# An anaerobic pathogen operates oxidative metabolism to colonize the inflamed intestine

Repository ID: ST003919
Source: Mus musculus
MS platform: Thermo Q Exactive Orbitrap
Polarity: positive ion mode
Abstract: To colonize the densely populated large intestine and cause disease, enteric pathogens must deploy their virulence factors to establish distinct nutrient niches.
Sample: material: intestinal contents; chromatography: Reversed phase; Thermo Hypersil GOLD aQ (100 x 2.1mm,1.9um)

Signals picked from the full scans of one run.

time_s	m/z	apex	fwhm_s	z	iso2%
653	118.0862	2.2e6	4	-	-
653	74.0964	1.1e6	8	-	-
654	381.1809	1.4e6	3	1	3
654	810.0460	9.0e5	4	3	-
654	675.3924	2.8e6	3	1	6
656	541.9521	9.2e5	2	3	-
656	74.0964	9.8e5	2	-	-
657	118.0862	2.2e6	1	-	-
658	74.0964	9.7e5	1	-	-
658	546.0428	9.6e5	3	-	-
658	545.7921	9.0e5	3	2	-
658	727.8855	1.5e6	3	2	-
659	736.6929	1.4e6	3	3	-
659	623.8271	9.6e5	3	2	-
660	255.0652	1.4e6	1	-	-
662	118.0861	2.2e6	1	-	-
663	789.4501	1.6e6	3	1	11
663	395.2287	9.8e5	3	2	-
663	277.0470	2.3e6	2	-	-
664	74.0964	9.6e5	6	-	-
664	83.0609	1.3e6	5	-	-
664	277.0470	3.4e6	1	1	-
664	300.1229	1.3e6	6	1	-
665	531.1050	2.8e6	3	1	5
665	74.0964	1.1e6	1	-	-
665	277.0470	2.6e6	2	-	-
666	118.0861	2.7e6	4	-	-
666	74.0964	1.1e6	3	-	-
668	441.2020	5.2e6	3	1	4
668	486.2599	1.3e6	2	1	5
669	74.0964	1.0e6	4	-	-
670	531.3100	1.8e6	3	1	5
670	616.2221	1.2e6	3	1	5
670	317.1495	1.0e6	3	1	-
671	711.7040	6.8e6	2	3	-
671	433.1734	9.9e5	4	1	-
671	678.8306	1.1e6	2	2	-
671	83.0609	1.3e6	3	-	-
673	83.0609	1.2e6	2	-	-
673	74.0964	1.0e6	4	-	-
